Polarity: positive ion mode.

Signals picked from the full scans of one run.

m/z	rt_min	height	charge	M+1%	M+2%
128.954	0.05	5.0e1	-	-	-
117.933	0.07	2.0e1	-	-	-
130.970	0.10	5.3e1	-	-	-
145.932	0.10	2.8e1	-	-	-
139.965	0.10	1.5e1	-	-	-
159.968	0.13	1.4e1	-	-	-
112.956	0.18	1.1e1	-	-	-
111.028	0.19	1.1e1	-	-	-
113.964	0.22	5.2e1	-	-	-
130.967	0.22	4.9e1	-	-	-
145.929	0.25	2.8e1	-	-	-
135.945	0.27	1.5e1	-	-	-
145.934	0.30	3.2e1	-	-	-
118.945	0.31	1.4e1	-	-	-
130.969	0.41	4.9e1	-	-	-
118.943	0.43	1.7e1	-	-	-
128.953	0.45	4.6e1	-	-	-
241.884	0.45	1.4e1	-	-	-
115.963	0.48	1.2e1	-	-	-
241.889	0.51	1.3e1	-	-	-
145.934	0.55	3.3e1	-	-	-
186.958	0.55	2.6e1	-	-	-
114.972	0.56	1.4e1	-	-	-
135.945	0.57	2.1e1	-	-	-
130.968	0.62	5.4e1	-	-	-
135.950	0.62	1.8e1	-	-	-
117.938	0.63	2.8e1	-	-	-
118.944	0.65	1.2e1	-	-	-
610.889	0.70	4.5e1	-	-	-
498.912	0.70	4.0e1	-	-	-
681.829	0.70	3.0e1	-	-	-
868.836	0.70	2.7e1	-	-	-
203.921	0.70	1.9e1	-	-	-
327.897	0.71	5.5e1	-	-	-
614.859	0.71	5.5e1	-	-	-
785.808	0.71	4.4e1	-	-	-
452.900	0.71	3.9e1	-	-	-
123.043	0.71	3.8e1	-	-	-
145.942	0.71	3.2e1	-	-	-
530.847	0.71	3.2e1	-	-	-
329.897	0.71	3.0e1	-	-	-
110.321	0.71	2.3e1	-	-	-
668.772	0.71	2.2e1	-	-	-
789.784	0.71	2.1e1	-	-	-
727.852	0.71	1.7e1	-	-	-
843.805	0.71	1.4e1	-	-	-
301.900	0.72	5.8e1	-	-	-
556.855	0.72	4.8e1	-	-	-
496.905	0.72	4.6e1	-	-	-
483.857	0.72	4.5e1	-	-	-
398.827	0.72	4.3e1	-	-	-
714.788	0.72	3.0e1	-	-	-
616.840	0.72	3.0e1	-	-	-
358.849	0.72	2.9e1	-	-	-
680.825	0.72	2.8e1	-	-	-
222.907	0.72	2.7e1	-	-	-
113.969	0.72	2.4e1	-	-	-
726.875	0.72	2.3e1	-	-	-
759.818	0.72	2.3e1	-	-	-
418.847	0.72	2.1e1	-	-	-
531.845	0.72	2.0e1	-	-	-
761.808	0.72	1.9e1	-	-	-
218.988	0.72	1.8e1	-	-	-
110.541	0.72	1.7e1	-	-	-
270.948	0.73	5.7e1	-	-	-
269.951	0.73	5.7e1	-	-	-
442.876	0.73	5.4e1	-	-	-
100.027	0.73	5.3e1	-	-	-
482.858	0.73	4.5e1	-	-	-
263.932	0.73	3.4e1	-	-	-
152.039	0.73	2.8e1	-	-	-
130.020	0.73	2.7e1	-	-	-
151.950	0.73	1.5e1	-	-	-
699.742	0.73	1.4e1	-	-	-
102.024	0.73	1.1e1	-	-	-
133.001	0.74	4.1e1	-	-	-
105.003	0.74	3.4e1	-	-	-
224.905	0.74	1.9e1	-	-	-
637.806	0.74	1.5e1	-	-	-
276.871	0.79	5.6e1	-	-	-
350.773	0.84	5.3e1	-	-	-
133.062	0.84	4.9e1	-	-	-
540.789	0.85	2.9e1	-	-	-
131.055	0.85	4.8e1	-	-	-
298.994	0.85	3.8e1	-	-	-
176.893	0.85	3.3e1	-	-	-
322.970	0.87	2.5e1	-	-	-
388.899	0.87	2.4e1	-	-	-
118.087	0.88	3.8e1	-	-	-
513.120	0.89	3.5e1	-	-	-
285.015	0.89	2.6e1	-	-	-
203.051	0.90	2.6e1	-	-	-
432.173	0.93	4.5e1	-	-	-
134.048	0.93	4.3e1	-	-	-
120.065	0.93	2.6e1	-	-	-
157.016	0.93	2.3e1	-	-	-
112.051	0.94	4.8e1	-	-	-
115.039	0.94	4.1e1	-	-	-
201.087	0.94	3.5e1	-	-	-
184.077	0.94	2.0e1	-	-	-
448.170	0.95	5.1e1	-	-	-
322.086	0.95	4.8e1	-	-	-
414.043	0.95	4.2e1	-	-	-
381.542	0.95	3.6e1	-	-	-
525.666	0.95	3.5e1	-	-	-
1006.825	0.95	3.3e1	-	-	-
106.050	0.95	2.3e1	-	-	-
475.180	0.96	4.1e1	-	-	-
354.101	0.96	3.7e1	-	-	-
1080.265	0.96	2.9e1	-	-	-
836.133	0.96	4.6e1	1	84	-
175.113	0.96	2.0e1	-	-	-
1239.184	0.97	5.1e1	-	-	-
275.993	0.97	4.9e1	-	-	-
805.179	0.97	3.9e1	-	-	-
1581.317	0.97	2.7e1	-	-	-
875.089	0.97	2.4e1	-	-	-
519.007	0.98	4.2e1	-	-	-
433.022	0.98	2.1e1	-	-	-
652.943	0.98	2.0e1	-	-	-
455.018	0.99	4.4e1	-	-	-
509.031	0.99	2.7e1	-	-	-
739.149	1.00	3.3e1	-	-	-
212.846	1.00	1.9e1	-	-	-
174.893	1.01	2.9e1	-	-	-
229.160	1.01	2.2e1	-	-	-
495.018	1.01	3.4e1	-	-	-
210.942	1.01	3.1e1	-	-	-
487.042	1.01	1.5e1	-	-	-
556.952	1.01	1.2e1	-	-	-
501.031	1.02	2.8e1	-	-	-
369.900	1.02	1.2e1	-	-	-
264.022	1.03	3.0e1	-	-	-
565.053	1.03	2.5e1	-	-	-
463.065	1.04	2.8e1	-	-	-
105.113	1.04	1.3e1	-	-	-
247.048	1.05	5.2e1	-	-	-
265.015	1.06	3.6e1	-	-	-
739.164	1.06	2.0e1	-	-	-
523.982	1.06	1.1e1	-	-	-
335.068	1.07	1.9e1	-	-	-
514.122	1.07	1.2e1	-	-	-
494.012	1.07	2.1e1	-	-	-
113.965	1.07	1.5e1	-	-	-
533.064	1.09	1.5e1	-	-	-
130.970	1.09	1.1e1	-	-	-
128.950	1.10	1.4e1	-	-	-
115.039	1.10	1.4e1	-	-	-
275.986	1.12	3.4e1	-	-	-
230.992	1.12	2.0e1	-	-	-
394.991	1.12	1.3e1	-	-	-
321.962	1.12	3.2e1	-	-	-
157.014	1.12	3.1e1	-	-	-
348.073	1.13	2.9e1	-	-	-
265.020	1.13	2.7e1	-	-	-
322.966	1.13	2.7e1	-	-	-
205.949	1.13	2.5e1	-	-	-
324.976	1.13	1.3e1	-	-	-
247.041	1.14	4.8e1	-	-	-
543.124	1.14	3.9e1	-	-	-
177.955	1.14	1.3e1	-	-	-
363.004	1.17	2.7e1	-	-	-
261.054	1.17	2.0e1	-	-	-
143.959	1.17	1.4e1	-	-	-
544.131	1.18	1.8e1	-	-	-
277.029	1.18	4.5e1	-	-	-
130.050	1.18	3.7e1	-	-	-
169.016	1.18	3.6e1	-	-	-
383.085	1.19	5.7e1	-	-	-
139.040	1.19	2.5e1	-	-	-
396.033	1.20	2.9e1	-	-	-
247.046	1.21	5.2e1	-	-	-
141.022	1.21	1.2e1	-	-	-
325.050	1.22	3.1e1	-	-	-
189.045	1.22	1.6e1	-	-	-
138.058	1.23	1.4e1	-	-	-
102.055	1.23	1.1e1	-	-	-
259.967	1.24	1.3e1	-	-	-
128.954	1.25	2.7e1	-	-	-
143.961	1.26	1.1e1	-	-	-
514.138	1.28	1.7e1	-	-	-
543.134	1.29	1.8e1	-	-	-
265.021	1.29	1.7e1	-	-	-
152.058	1.30	4.3e1	-	-	-
460.199	1.30	4.1e1	-	-	-
145.968	1.31	1.9e1	-	-	-
101.024	1.31	1.7e1	-	-	-
397.042	1.31	1.6e1	-	-	-
112.050	1.32	2.9e1	-	-	-
217.950	1.32	1.2e1	-	-	-
136.063	1.33	5.7e1	-	-	-
115.041	1.33	1.8e1	-	-	-
116.076	1.33	1.1e1	-	-	-
158.961	1.34	2.7e1	-	-	-
364.063	1.34	4.8e1	-	-	-
247.045	1.34	3.6e1	-	-	-
124.040	1.34	3.3e1	-	-	-
143.036	1.34	1.8e1	-	-	-
189.041	1.34	1.7e1	-	-	-
148.060	1.36	3.5e1	-	-	-
175.113	1.36	1.2e1	-	-	-
141.960	1.38	3.8e1	-	-	-
158.965	1.38	2.4e1	-	-	-
152.055	1.38	1.5e1	-	-	-
261.056	1.40	4.0e1	-	-	-
365.104	1.40	3.0e1	-	-	-
269.970	1.40	2.5e1	-	-	-
127.042	1.40	1.5e1	-	-	-
317.937	1.41	1.3e1	-	-	-
143.957	1.42	1.3e1	-	-	-
102.057	1.42	1.3e1	-	-	-
157.017	1.43	3.7e1	-	-	-
314.977	1.43	1.3e1	-	-	-
287.979	1.44	2.3e1	-	-	-
407.991	1.44	2.0e1	-	-	-
111.008	1.44	1.9e1	-	-	-
308.093	1.44	1.7e1	-	-	-
123.053	1.44	1.6e1	-	-	-
435.962	1.45	3.0e1	-	-	-
401.963	1.45	1.8e1	-	-	-
408.004	1.45	1.6e1	-	-	-
145.015	1.45	1.4e1	-	-	-
123.059	1.45	1.6e1	-	-	-
345.964	1.45	1.1e1	-	-	-
158.959	1.46	2.1e1	-	-	-
173.971	1.46	1.2e1	-	-	-
263.013	1.47	1.9e1	-	-	-
115.038	1.47	1.6e1	-	-	-
426.020	1.47	1.3e1	-	-	-
277.028	1.48	2.7e1	-	-	-
451.995	1.48	1.9e1	-	-	-
148.058	1.49	3.2e1	-	-	-
125.022	1.50	2.8e1	-	-	-
158.964	1.50	2.8e1	-	-	-
588.071	1.50	1.7e1	-	-	-
147.076	1.51	1.8e1	-	-	-
170.019	1.51	1.3e1	-	-	-
366.990	1.51	1.2e1	-	-	-
125.025	1.51	2.8e1	-	-	-
449.976	1.52	5.0e1	-	-	-
143.035	1.52	3.2e1	-	-	-
307.081	1.52	2.2e1	2	32	-
405.987	1.53	5.6e1	-	-	-
113.024	1.53	3.5e1	-	-	-
141.021	1.53	2.9e1	-	-	-
130.020	1.53	1.6e1	-	-	-
202.955	1.53	1.1e1	-	-	-
450.983	1.54	3.5e1	-	-	-
222.065	1.54	3.2e1	-	-	-
589.076	1.54	2.5e1	-	-	-
141.962	1.54	2.5e1	-	-	-
683.909	1.54	2.1e1	-	-	-
170.014	1.54	1.5e1	-	-	-
193.036	1.55	1.3e1	-	-	-
431.938	1.56	2.5e1	-	-	-
492.890	1.56	1.8e1	-	-	-
443.965	1.56	1.4e1	-	-	-
445.967	1.56	1.1e1	-	-	-
409.021	1.56	2.9e1	-	-	-
216.025	1.56	1.6e1	-	-	-
147.031	1.57	4.4e1	-	-	-
683.928	1.57	2.8e1	-	-	-
544.074	1.57	2.3e1	-	-	-
229.149	1.57	1.3e1	-	-	-
347.975	1.58	2.3e1	-	-	-
248.028	1.59	2.7e1	-	-	-
263.958	1.60	4.1e1	-	-	-
201.958	1.61	4.1e1	-	-	-
381.082	1.61	3.9e1	-	-	-
289.981	1.61	2.1e1	-	-	-
247.039	1.61	1.4e1	-	-	-
130.052	1.62	2.8e1	-	-	-
291.959	1.62	2.1e1	-	-	-
275.987	1.65	1.4e1	-	-	-
128.950	1.67	2.3e1	-	-	-
406.152	1.67	1.6e1	-	-	-
175.107	1.67	1.1e1	-	-	-
130.969	1.68	3.5e1	-	-	-
104.106	1.69	1.7e1	-	-	-
338.090	1.71	1.6e1	-	-	-
348.073	1.74	3.6e1	-	-	-
145.930	1.74	1.3e1	-	-	-
673.186	1.75	5.1e1	-	-	-
261.057	1.75	2.6e1	-	-	-
544.143	1.75	2.2e1	-	-	-
568.146	1.75	1.6e1	-	-	-
346.124	1.76	1.7e1	-	-	-
143.032	1.78	1.6e1	-	-	-
229.029	1.78	1.1e1	-	-	-
170.083	1.79	2.8e1	-	-	-
121.065	1.81	5.2e1	-	-	-
124.051	1.82	5.3e1	-	-	-
538.127	1.82	4.8e1	-	-	-
257.566	1.82	1.7e1	-	-	-
147.048	1.82	1.7e1	-	-	-
349.047	1.82	1.4e1	-	-	-
292.039	1.82	1.2e1	-	-	-
696.087	1.83	5.3e1	1	67	-
645.174	1.83	4.7e1	-	-	-
290.572	1.83	1.8e1	-	-	-
172.063	1.83	1.6e1	-	-	-
361.011	1.84	1.3e1	-	-	-
333.142	1.85	4.2e1	-	-	-
229.156	1.86	4.5e1	-	-	-
128.951	1.86	3.2e1	-	-	-
145.016	1.86	1.9e1	-	-	-
205.035	1.87	4.3e1	-	-	-
130.970	1.87	3.2e1	-	-	-
143.957	1.88	1.3e1	-	-	-
666.070	1.89	4.6e1	-	-	-
409.086	1.89	1.7e1	-	-	-
275.010	1.90	2.5e1	-	-	-
471.048	1.90	1.8e1	-	-	-
184.089	1.90	1.5e1	-	-	-
124.046	1.90	1.1e1	-	-	-
355.073	1.91	5.6e1	-	-	-
290.980	1.91	5.1e1	-	-	-
189.958	1.91	4.7e1	-	-	-
245.043	1.91	3.4e1	-	-	-
219.138	1.91	2.7e1	-	-	-
319.990	1.91	2.3e1	-	-	-
241.157	1.92	3.3e1	-	-	-
217.952	1.92	3.3e1	-	-	-
159.026	1.92	2.0e1	-	-	-
215.981	1.92	1.6e1	-	-	-
261.018	1.92	1.2e1	-	-	-
213.125	1.93	1.6e1	-	-	-
205.038	1.94	3.2e1	-	-	-
169.013	1.95	2.0e1	-	-	-
462.258	1.97	2.2e1	-	-	-
121.067	2.00	2.5e1	-	-	-
247.132	2.01	2.8e1	-	-	-
143.959	2.02	1.3e1	-	-	-
311.123	2.03	1.9e1	-	-	-
258.144	2.05	3.2e1	-	-	-
116.071	2.05	3.2e1	-	-	-
288.200	2.05	2.8e1	-	-	-
447.204	2.05	1.6e1	-	-	-
239.104	2.11	2.3e1	-	-	-
143.960	2.11	1.1e1	-	-	-
261.146	2.11	4.1e1	-	-	-
145.930	2.13	1.6e1	-	-	-
184.063	2.15	2.5e1	-	-	-
114.974	2.16	1.6e1	-	-	-
130.968	2.17	5.7e1	-	-	-
422.110	2.17	3.0e1	-	-	-
241.154	2.17	2.0e1	-	-	-
145.935	2.18	1.3e1	-	-	-
574.131	2.21	1.5e1	-	-	-
568.138	2.23	3.5e1	-	-	-
150.056	2.25	1.9e1	-	-	-
128.952	2.26	4.4e1	-	-	-
111.024	2.26	1.5e1	-	-	-
399.131	2.27	1.4e1	-	-	-
203.142	2.28	4.7e1	-	-	-
114.969	2.28	1.6e1	-	-	-
158.003	2.29	1.3e1	-	-	-
296.123	2.30	2.5e1	-	-	-
181.069	2.31	2.3e1	-	-	-
166.079	2.31	1.5e1	-	-	-
239.099	2.31	1.1e1	-	-	-
325.094	2.32	1.4e1	-	-	-
186.961	2.33	3.4e1	-	-	-
189.122	2.34	3.5e1	-	-	-
275.108	2.37	1.8e1	-	-	-
243.047	2.38	2.5e1	-	-	-
145.935	2.38	1.7e1	-	-	-
275.103	2.38	1.6e1	-	-	-
215.139	2.38	1.5e1	-	-	-
162.022	2.39	1.4e1	-	-	-
217.154	2.40	4.1e1	-	-	-
215.143	2.42	1.8e1	-	-	-
166.082	2.42	1.4e1	-	-	-
145.932	2.44	1.3e1	-	-	-
111.021	2.44	2.5e1	-	-	-
186.957	2.47	2.4e1	-	-	-
281.117	2.48	2.1e1	-	-	-
138.055	2.48	2.0e1	-	-	-
145.934	2.49	1.2e1	-	-	-
158.003	2.51	1.2e1	-	-	-
219.968	2.53	5.6e1	-	-	-
189.957	2.53	4.6e1	-	-	-
171.029	2.53	4.2e1	-	-	-
215.140	2.53	1.6e1	-	-	-
279.099	2.54	3.1e1	-	-	-
318.166	2.55	1.4e1	-	-	-
107.048	2.56	2.2e1	-	-	-
103.051	2.57	3.8e1	-	-	-
168.089	2.57	2.4e1	-	-	-
149.060	2.58	5.3e1	-	-	-
745.361	2.58	1.8e1	-	-	-
158.001	2.60	1.3e1	-	-	-
137.060	2.60	5.3e1	-	-	-
452.173	2.61	3.5e1	-	-	-
344.084	2.61	3.3e1	-	-	-
169.977	2.61	1.2e1	-	-	-
338.102	2.62	4.8e1	-	-	-
115.967	2.64	2.1e1	-	-	-
117.938	2.64	1.2e1	-	-	-
186.959	2.65	2.9e1	-	-	-
